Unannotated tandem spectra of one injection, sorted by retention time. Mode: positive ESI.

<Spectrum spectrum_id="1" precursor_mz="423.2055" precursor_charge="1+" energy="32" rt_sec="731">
<mz_array>409.1898 391.1794 373.1686 355.1578 347.1914 321.1761 303.1635 283.0799 265.0655 247.1113 239.0585 221.0472 211.0275 193.0176 183.0327 165.0229</mz_array>
<intensity_array>34 100 43 9 4 9 16 5 9 4 6 7 3 3 7 8</intensity_array>
</Spectrum>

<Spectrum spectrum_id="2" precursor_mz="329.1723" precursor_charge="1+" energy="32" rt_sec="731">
<mz_array>329.1723 311.1610</mz_array>
<intensity_array>100 2</intensity_array>
</Spectrum>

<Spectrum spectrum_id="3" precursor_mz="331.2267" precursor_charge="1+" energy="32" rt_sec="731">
<mz_array>331.2234 313.2202 299.2007 281.1901 271.2067 257.1922 253.1974 245.1901 239.1829 227.1799 215.1438 197.1331 187.1118 183.1165 173.0964 171.1162 169.1013 161.0964 159.0808 157.1016 155.0859 147.0806 145.1014 143.0859 131.0856 129.0702 117.0701 85.0285</mz_array>
<intensity_array>100 15 69 24 19 10 12 32 11 19 11 8 9 12 13 14 16 8 8 11 12 15 10 10 11 11 8 25</intensity_array>
</Spectrum>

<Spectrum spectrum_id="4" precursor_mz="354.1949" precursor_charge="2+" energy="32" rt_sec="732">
<mz_array>392.1830 391.1792 374.1715 373.1685 354.1970 347.1898 329.1717 322.1769 321.1744 317.2141 304.1644 303.1632 299.2009 285.1530 273.1830 263.2017 245.1916 227.1796 161.1333 147.0805 133.1017 131.0855 121.1015 119.0853 95.0856 93.0701 81.0701 67.0545</mz_array>
<intensity_array>10 63 14 81 8 20 12 7 51 8 13 100 10 7 9 21 11 7 8 7 9 7 8 9 8 9 12 9</intensity_array>
</Spectrum>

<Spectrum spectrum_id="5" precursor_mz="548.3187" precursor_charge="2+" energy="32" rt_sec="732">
<mz_array>744.4254 743.4070 726.3980 725.3921 708.3806 707.3876 409.1882 392.1800 391.1786 374.1710 373.1681 355.1580 354.6970 354.1951 347.1837 329.1780 321.1730 317.2126 303.1622 299.2005 281.1877 273.1834 263.1999 245.1891 201.1281 133.1010 131.0849 81.0696</mz_array>
<intensity_array>7 20 10 39 7 15 16 13 83 9 76 7 42 100 7 9 25 18 65 27 10 9 17 10 7 7 7 7</intensity_array>
</Spectrum>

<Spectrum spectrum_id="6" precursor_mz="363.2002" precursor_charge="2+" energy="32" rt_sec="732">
<mz_array>392.1840 391.1781 374.1733 373.1689 355.1602 354.1980 347.1935 329.1686 321.1741 317.2137 304.1674 303.1632 299.2020 273.1838 263.1998 245.1911 227.1811 175.1129 161.1336 147.1168 121.1018 119.0865 107.0852 105.0700 95.0861 93.0702 81.0702 67.0541</mz_array>
<intensity_array>11 82 16 92 11 23 22 12 66 11 14 100 15 10 32 16 10 10 12 9 10 12 9 11 9 12 11 9</intensity_array>
</Spectrum>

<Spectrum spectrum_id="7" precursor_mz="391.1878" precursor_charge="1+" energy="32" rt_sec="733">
<mz_array>377.1897 373.1685 355.1583 347.1924 329.2064 321.1752 303.1636 283.0769 265.0674 263.0954 247.1101 247.0573 239.0587 222.0566 221.0475 211.0276 209.0114 199.0276 193.0176 185.0497 185.0110 183.0319 181.0173 179.0371 167.0378 165.0227 131.0007 56.9650</mz_array>
<intensity_array>13 100 22 9 12 18 40 9 30 5 13 5 13 6 19 8 5 6 13 5 16 15 9 8 9 25 5 6</intensity_array>
</Spectrum>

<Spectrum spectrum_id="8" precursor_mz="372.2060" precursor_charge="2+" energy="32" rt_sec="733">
<mz_array>409.1895 392.1824 391.1788 374.1727 372.2079 358.1939 355.1587 354.6939 354.1953 347.1804 321.1737 317.2128 303.1634 301.2106 299.2007 273.1855 265.2175 263.2025 245.1915 227.1828 161.1333 147.1173 131.0851 119.0861 105.0704 91.0544 81.0701 67.0546</mz_array>
<intensity_array>13 13 100 10 28 10 11 15 49 13 46 10 63 8 16 8 8 24 10 7 8 6 8 6 8 6 10 6</intensity_array>
</Spectrum>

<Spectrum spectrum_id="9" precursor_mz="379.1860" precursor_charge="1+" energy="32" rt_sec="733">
<mz_array>379.1808 377.1901 361.1747 359.1777 339.1936 295.1302 291.0995 271.1333 269.1133 199.0345 187.0342 161.0183 135.0038 81.0700</mz_array>
<intensity_array>100 30 94 5 4 4 3 3 9 4 3 4 4 3</intensity_array>
</Spectrum>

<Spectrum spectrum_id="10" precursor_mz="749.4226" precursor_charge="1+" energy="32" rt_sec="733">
<mz_array>397.1966 379.1860 361.1755 357.2047 339.1927</mz_array>
<intensity_array>100 53 10 5 4</intensity_array>
</Spectrum>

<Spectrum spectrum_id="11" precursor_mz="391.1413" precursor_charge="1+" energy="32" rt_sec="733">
<mz_array>377.1918 373.1684 359.1835 355.1574 347.1910 329.2083 321.1752 303.1637 283.0796 265.0682 263.1001 247.1094 239.0596 222.0564 221.0471 211.0285 209.0110 199.0274 193.0170 185.0495 185.0116 183.0345 181.0175 179.0375 167.0386 165.0223 130.9998 56.9651</mz_array>
<intensity_array>15 100 5 20 7 11 20 33 10 31 5 13 12 6 17 9 6 6 11 5 19 14 7 8 6 23 7 6</intensity_array>
</Spectrum>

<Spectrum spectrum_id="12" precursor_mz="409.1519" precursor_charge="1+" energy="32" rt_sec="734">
<mz_array>391.1717 377.2050 373.1682 363.1517 359.1914 355.1553 347.1314 321.1486 319.1177 303.1661 283.0874 265.0715 239.0601 237.0415 211.0280 209.0106 203.0212 201.0075 199.0278 189.0080 185.0113 184.0045 183.0335 181.0165 165.0230 157.0160 140.9864 130.9998</mz_array>
<intensity_array>100 9 42 5 5 8 6 7 10 11 7 42 6 6 5 13 29 6 6 6 49 6 11 6 7 6 8 21</intensity_array>
</Spectrum>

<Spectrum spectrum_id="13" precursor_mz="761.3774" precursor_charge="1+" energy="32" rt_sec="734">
<mz_array>725.3423 409.1563 391.1425 390.1513 389.1456 373.1387 371.1246 347.1300 321.1378 319.1215 265.0748 253.0361 209.0105 203.0228 185.0104 131.0008 63.9755 63.9591</mz_array>
<intensity_array>5 34 100 8 9 12 5 10 13 13 20 5 8 18 39 10 5 4</intensity_array>
</Spectrum>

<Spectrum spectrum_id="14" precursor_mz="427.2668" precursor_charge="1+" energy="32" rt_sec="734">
<mz_array>427.2668 413.1783 395.1734 377.1635</mz_array>
<intensity_array>100 1 2 1</intensity_array>
</Spectrum>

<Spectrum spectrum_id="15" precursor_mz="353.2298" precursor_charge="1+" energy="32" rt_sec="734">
<mz_array>283.1366 91.0523 84.9598</mz_array>
<intensity_array>100 49 56</intensity_array>
</Spectrum>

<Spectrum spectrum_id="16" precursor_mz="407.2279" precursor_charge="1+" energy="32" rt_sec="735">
<mz_array>407.2239 393.1959 389.1348 375.2009 371.2170 371.1281 357.1940 351.1292 339.1804 333.1127 331.1634 279.0695 91.8713</mz_array>
<intensity_array>32 30 57 100 8 62 40 10 11 9 12 13 6</intensity_array>
</Spectrum>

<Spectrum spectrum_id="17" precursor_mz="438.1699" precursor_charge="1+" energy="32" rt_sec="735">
<mz_array>410.1898 406.1508 392.1810 388.1402 374.1720 370.1322 168.9099</mz_array>
<intensity_array>22 31 62 100 18 35 13</intensity_array>
</Spectrum>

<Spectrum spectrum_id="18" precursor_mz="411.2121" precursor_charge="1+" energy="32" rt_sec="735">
<mz_array>397.1512 393.1463 379.1581 361.1801 349.1275 337.2482 337.1071 331.1565 321.1271 285.2481 267.0699 250.7383 223.0626 205.0159 203.0230 192.9986 187.0064 185.0106 167.0010 132.9950 109.1014 72.9221</mz_array>
<intensity_array>40 100 19 33 81 17 15 33 15 12 25 15 41 16 24 28 53 54 17 28 13 11</intensity_array>
</Spectrum>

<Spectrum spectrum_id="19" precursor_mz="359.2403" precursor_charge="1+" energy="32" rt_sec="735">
<mz_array>240.2324 120.1022</mz_array>
<intensity_array>100 3</intensity_array>
</Spectrum>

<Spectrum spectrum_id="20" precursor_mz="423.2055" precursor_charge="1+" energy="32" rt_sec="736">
<mz_array>409.1896 391.1793 373.1685 355.1578 347.1903 321.1758 303.1662 265.0763 247.1021 239.0605 221.0483 211.0279 183.0337 165.0240</mz_array>
<intensity_array>35 100 42 10 4 10 13 7 4 6 4 3 6 4</intensity_array>
</Spectrum>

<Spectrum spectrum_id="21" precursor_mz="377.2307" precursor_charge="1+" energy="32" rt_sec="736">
<mz_array>360.2234</mz_array>
<intensity_array>100</intensity_array>
</Spectrum>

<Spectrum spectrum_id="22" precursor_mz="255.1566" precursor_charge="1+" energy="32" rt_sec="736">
<mz_array>255.1569 241.0470 240.9948 240.9379 231.0213 227.0226 225.0439 223.0645 222.9936 214.9314 213.0090 211.0282 208.9787 196.9561 196.9181 194.9987 185.0964 171.1160 139.0726 84.9597</mz_array>
<intensity_array>100 2 1 1 1 1 1 1 2 1 2 1 1 1 1 1 1 1 1 4</intensity_array>
</Spectrum>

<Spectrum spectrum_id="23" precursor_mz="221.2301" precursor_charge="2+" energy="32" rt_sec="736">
<mz_array>296.2940 207.0111 203.2223 177.0219 175.0057 163.0063 161.1319 161.0956 161.0118 160.9862 146.1653 144.9953 129.1387 112.1120 109.1018 102.1151 99.0800 95.0856 93.6016 90.9763 85.1009 85.0890 84.9595 83.0855 81.0694 72.0809 71.0854 57.0701</mz_array>
<intensity_array>24 13 45 8 55 54 9 10 26 11 13 18 100 56 11 23 14 25 14 14 15 10 25 8 8 8 16 23</intensity_array>
</Spectrum>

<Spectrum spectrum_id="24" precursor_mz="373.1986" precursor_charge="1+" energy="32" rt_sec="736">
<mz_array>373.1938 355.1832 327.1900 321.1706</mz_array>
<intensity_array>100 6 4 2</intensity_array>
</Spectrum>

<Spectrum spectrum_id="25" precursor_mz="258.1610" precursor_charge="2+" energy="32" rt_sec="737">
<mz_array>338.2439 324.2162 245.0515 244.0512 243.9362 236.4574 227.4513 218.8680 212.9470 211.9636 200.0122 193.2852 162.1130 155.6037 148.5976 146.9770 145.9669 141.5895 135.0813 132.0141 90.5172 88.0393 85.0282 84.9596 83.0866 80.9473 65.9947</mz_array>
<intensity_array>25 26 38 50 100 47 56 57 85 27 62 21 81 24 51 23 52 42 35 30 23 27 74 50 32 29 23</intensity_array>
</Spectrum>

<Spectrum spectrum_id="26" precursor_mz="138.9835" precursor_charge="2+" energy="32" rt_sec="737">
<mz_array>257.6086 108.5431 78.3580</mz_array>
<intensity_array>83 100 84</intensity_array>
</Spectrum>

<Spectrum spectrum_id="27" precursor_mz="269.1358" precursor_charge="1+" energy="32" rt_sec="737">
<mz_array>269.1359 255.9686 251.1771 240.9128 237.1514 228.9487 227.1845 222.9001 213.1279 210.9382 204.8872 199.1125 193.0550 175.0443 173.0480 153.0914 139.0744 125.0968 108.9580 84.9599 81.0692 57.0701</mz_array>
<intensity_array>100 9 7 7 11 12 9 17 13 16 8 10 11 12 11 14 8 11 7 23 7 8</intensity_array>
</Spectrum>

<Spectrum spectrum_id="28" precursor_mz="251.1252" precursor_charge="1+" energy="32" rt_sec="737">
<mz_array>236.9909 219.0575 219.0184 218.9779 206.9793 191.0627 191.0243 188.9696 173.0114 161.0117 143.0000 116.9844 99.0809 98.9847 84.9600 80.9476</mz_array>
<intensity_array>52 26 22 27 100 18 16 54 91 47 19 14 18 46 18 31</intensity_array>
</Spectrum>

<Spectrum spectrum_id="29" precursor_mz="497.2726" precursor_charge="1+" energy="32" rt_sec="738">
<mz_array>497.2729 333.7907 178.0665 108.1915</mz_array>
<intensity_array>100 8 6 6</intensity_array>
</Spectrum>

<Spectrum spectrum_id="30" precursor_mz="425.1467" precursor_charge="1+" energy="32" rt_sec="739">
<mz_array>411.2019 407.1487 393.1957 365.1639 363.1451 347.1564 345.1746 307.0818 283.0466 277.1118 263.0954 237.0777 235.0627 213.0432 203.0211 199.0269 195.0330 187.0270 185.0111 181.0160 174.9912 173.0113 170.9958 169.0161 157.0164 155.0014 140.9844 131.0002</mz_array>
<intensity_array>11 14 14 14 35 10 23 21 11 8 14 100 12 11 44 28 9 8 82 76 7 15 12 10 7 8 6 37</intensity_array>
</Spectrum>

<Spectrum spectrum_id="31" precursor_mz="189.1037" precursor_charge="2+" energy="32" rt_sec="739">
<mz_array>307.1197 289.1114 241.0736 182.0949 174.9663 173.0902 171.1156 171.0803 161.0967 160.1017 157.0168 156.9558 147.0808 143.0858 142.9396 133.1009 133.0650 124.9291 122.9141 119.0846 105.0695 104.9477 92.9497 92.9021 84.9598 81.0696 57.0702 56.9650</mz_array>
<intensity_array>8 8 8 10 8 21 7 11 10 10 9 6 7 9 68 9 14 100 7 8 8 8 7 7 70 9 7 9</intensity_array>
</Spectrum>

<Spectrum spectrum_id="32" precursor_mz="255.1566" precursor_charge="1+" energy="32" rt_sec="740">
<mz_array>255.1589 241.0385 240.9380 237.1602 227.1816 227.0223 225.0418 223.1348 223.0636 222.9938 213.0098 211.0266 209.0168 208.9775 199.1116 196.9570 196.9194 194.9987 190.9685 185.0957 176.9892 171.1163 171.0827 164.9897 139.0724 129.0700 98.9841 84.9596</mz_array>
<intensity_array>100 5 5 2 2 5 4 2 4 6 4 2 2 4 4 2 4 4 2 4 2 3 2 2 4 2 5 14</intensity_array>
</Spectrum>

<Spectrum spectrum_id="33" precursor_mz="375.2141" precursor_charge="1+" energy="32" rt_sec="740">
<mz_array>375.2189 357.2066 313.2453 301.1205 210.1132 159.1846</mz_array>
<intensity_array>100 5 1 1 1 1</intensity_array>
</Spectrum>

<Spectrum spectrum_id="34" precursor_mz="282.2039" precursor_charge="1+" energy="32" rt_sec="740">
<mz_array>282.2051 250.1779</mz_array>
<intensity_array>68 100</intensity_array>
</Spectrum>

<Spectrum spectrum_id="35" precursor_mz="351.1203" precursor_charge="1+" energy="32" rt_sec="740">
<mz_array>351.1221 333.2073 322.9506 315.1988 304.9434 297.1844 287.1990 274.9795 273.1848 272.9819 269.1898 255.1757 245.1903 227.1812 220.8848 218.8706 215.0247 202.8727 199.1119 198.9740 196.9754 161.0968 157.1035 147.0808 139.0156 133.1031 121.1028 121.0656</mz_array>
<intensity_array>100 17 8 14 9 9 10 58 18 27 5 6 8 4 6 6 3 10 3 3 4 3 4 3 23 3 3 3</intensity_array>
</Spectrum>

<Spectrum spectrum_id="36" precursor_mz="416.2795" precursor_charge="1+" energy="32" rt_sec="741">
<mz_array>416.2840 398.2377 370.2783 354.2132 332.2328 290.2100 289.2041 246.1507 244.2059 233.1407 232.1336 219.1272 218.1193 201.1513 200.1460 189.1532 188.1440 187.1375 180.1035 160.1135 148.1135 132.0819 105.9767 104.0629</mz_array>
<intensity_array>100 3 4 5 1 2 8 7 7 9 5 2 3 3 2 3 2 1 1 1 1 2 1 2</intensity_array>
</Spectrum>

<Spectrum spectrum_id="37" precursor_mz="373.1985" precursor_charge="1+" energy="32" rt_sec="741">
<mz_array>373.1933 355.2612 355.1802 147.1165 64.9605</mz_array>
<intensity_array>100 7 6 2 1</intensity_array>
</Spectrum>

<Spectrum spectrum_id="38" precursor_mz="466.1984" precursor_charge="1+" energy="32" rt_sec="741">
<mz_array>466.1928 406.1756 404.1621 393.1658 388.1659 353.8345 343.1235 331.1319 297.1249 285.1232 271.1053 225.1043</mz_array>
<intensity_array>100 28 4 5 5 3 7 4 8 10 7 5</intensity_array>
</Spectrum>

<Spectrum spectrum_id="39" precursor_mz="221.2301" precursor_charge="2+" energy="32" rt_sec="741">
<mz_array>296.2920 243.0924 207.0127 203.2240 190.1106 187.0882 183.1041 175.1128 175.0067 174.5992 174.0987 165.0937 163.0062 162.0814 161.0132 160.9874 144.9959 129.1389 123.1169 112.1120 109.1013 107.0849 99.0805 95.0857 84.9597 81.0707 71.0859 57.0704</mz_array>
<intensity_array>16 22 15 39 12 16 86 12 55 19 100 19 61 13 26 13 23 87 15 56 18 14 15 19 25 32 14 26</intensity_array>
</Spectrum>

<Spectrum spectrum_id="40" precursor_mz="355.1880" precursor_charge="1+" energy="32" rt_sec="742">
<mz_array>355.1857 337.1700 319.2181 276.9771 198.9687 159.1159 145.0999 139.0144 119.8435 84.9607 63.9846</mz_array>
<intensity_array>100 1 1 9 1 1 1 2 1 1 1</intensity_array>
</Spectrum>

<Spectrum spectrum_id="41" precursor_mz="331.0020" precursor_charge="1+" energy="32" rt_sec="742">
<mz_array>252.9985 176.9894 174.9924 98.9843</mz_array>
<intensity_array>3 18 8 100</intensity_array>
</Spectrum>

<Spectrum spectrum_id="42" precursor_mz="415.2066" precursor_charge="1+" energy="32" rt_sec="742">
<mz_array>415.2051 401.1664 397.1873 379.1799 371.2151 353.2062 353.1091 331.2238 297.1056 272.9749 250.9102 232.9476 214.9352 210.8855 194.9750 192.8725 176.9626 176.8569 174.8610 62.9816</mz_array>
<intensity_array>100 3 9 4 2 53 3 14 2 2 3 3 2 2 2 2 2 3 3 3</intensity_array>
</Spectrum>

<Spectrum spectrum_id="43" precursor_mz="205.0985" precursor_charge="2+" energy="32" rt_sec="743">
<mz_array>191.9722 190.9971 187.1486 187.1120 177.9565 177.0429 172.9873 169.1019 163.9767 159.9461 159.1170 149.0229 145.9668 145.1013 135.1167 131.0850 127.9559 121.1017 121.0655 119.0859 117.0698 107.0856 107.0491 105.0699 93.0698 84.9597 81.0697 79.0542</mz_array>
<intensity_array>77 85 16 82 72 19 29 26 24 32 50 32 59 77 25 27 34 54 49 14 20 22 100 17 21 20 17 15</intensity_array>
</Spectrum>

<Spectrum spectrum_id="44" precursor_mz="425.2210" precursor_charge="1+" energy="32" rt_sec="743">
<mz_array>411.2054 393.1950 375.1848 357.1737 349.1672 331.1566 305.1837 285.0998 267.0917 249.0815 241.0746 223.0624</mz_array>
<intensity_array>40 100 41 12 4 14 9 4 8 3 4 5</intensity_array>
</Spectrum>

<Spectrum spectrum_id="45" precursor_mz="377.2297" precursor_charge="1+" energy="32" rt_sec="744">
<mz_array>377.2298 359.2189</mz_array>
<intensity_array>100 4</intensity_array>
</Spectrum>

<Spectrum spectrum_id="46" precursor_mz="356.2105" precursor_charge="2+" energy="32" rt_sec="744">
<mz_array>394.1984 393.1951 376.1879 375.1846 331.1540 323.1897 319.2277 306.1818 305.1784 301.2154 291.2326 277.0749 275.2007 265.2172 177.1273 159.1169 149.1321 147.1171 135.1174 131.0857 123.1173 121.1012 109.1013 107.0850 95.0856 93.0699 81.0701 67.0543</mz_array>
<intensity_array>14 90 15 100 6 5 13 4 31 13 4 6 7 14 4 5 4 4 4 5 6 4 7 5 14 5 18 12</intensity_array>
</Spectrum>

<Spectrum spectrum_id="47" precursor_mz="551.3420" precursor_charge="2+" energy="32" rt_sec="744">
<mz_array>748.4354 747.4323 730.4386 729.4272 711.4102 411.2055 394.2010 393.1948 376.1896 375.1844 357.1726 356.7111 356.2108 337.2385 319.2274 305.1778 302.2210 301.2156 289.2172 283.2084 275.2016 273.2239 265.2161 159.1181 147.1168 109.1012 95.0858 81.0698</mz_array>
<intensity_array>5 14 10 24 17 17 14 100 12 79 13 32 81 7 27 15 5 32 6 5 7 5 18 6 5 5 8 9</intensity_array>
</Spectrum>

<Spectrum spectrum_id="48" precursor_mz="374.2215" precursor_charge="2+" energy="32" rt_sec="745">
<mz_array>411.2083 394.1982 393.1950 392.1648 376.1879 374.2241 360.2112 357.1756 356.7146 356.2117 337.2379 323.1917 319.2286 305.1783 301.2141 291.2325 289.2178 275.2039 267.0907 265.2150 195.1387 177.1280 149.1321 133.1010 109.1011 95.0858 81.0700 67.0544</mz_array>
<intensity_array>16 14 100 5 9 17 6 11 7 22 5 4 14 15 17 6 6 6 6 14 5 5 4 5 8 12 12 10</intensity_array>
</Spectrum>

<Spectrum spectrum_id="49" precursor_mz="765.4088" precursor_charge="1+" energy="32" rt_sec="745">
<mz_array>729.3875 429.1786 411.1679 410.1705 409.1686 393.1572 392.1602 391.1568 375.1467 374.1496 373.1451 349.1307 348.1325 347.1385 321.1364 263.0518 249.0377 223.0653 203.0206 189.0047 185.0113 174.9895 170.9941 166.9995</mz_array>
<intensity_array>7 5 47 6 5 100 15 12 18 6 5 21 3 5 13 3 4 8 4 5 13 4 6 5</intensity_array>
</Spectrum>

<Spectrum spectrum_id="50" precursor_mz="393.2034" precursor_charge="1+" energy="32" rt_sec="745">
<mz_array>379.2070 375.1846 357.1735 349.1738 339.1631 331.1621 323.1841 321.1338 305.1838 303.1624 301.1507 285.1004 277.0786 267.0907 249.0806 247.1011 243.0899 241.0758 225.0797 223.0633 189.0059 185.0110 181.0177 170.9957 167.0384 153.0224</mz_array>
<intensity_array>10 100 23 3 3 7 3 6 23 8 3 7 3 19 11 3 5 10 5 14 3 5 4 5 3 5</intensity_array>
</Spectrum>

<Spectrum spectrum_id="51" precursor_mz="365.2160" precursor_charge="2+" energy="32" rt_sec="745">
<mz_array>394.1992 393.1950 376.1872 375.1841 357.1736 356.7130 356.2109 333.2428 323.1872 319.2283 305.2505 305.1791 301.2153 291.2312 289.2143 275.2006 265.2161 159.1171 149.1332 147.1172 135.1181 131.0860 123.1174 109.1009 95.0859 93.0702 81.0700 67.0543</mz_array>
<intensity_array>18 100 14 89 11 8 19 22 9 15 8 24 24 6 6 7 19 7 6 6 6 6 6 9 15 6 18 12</intensity_array>
</Spectrum>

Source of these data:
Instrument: Thermo Q Exactive HF-X Orbitrap
Run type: pooled QC
Run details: chromatography: Reversed phase; Acquity UPLC HSS T3 C18 (100 x 2.1mm, 1.8um); material: Seminal plasma
Title: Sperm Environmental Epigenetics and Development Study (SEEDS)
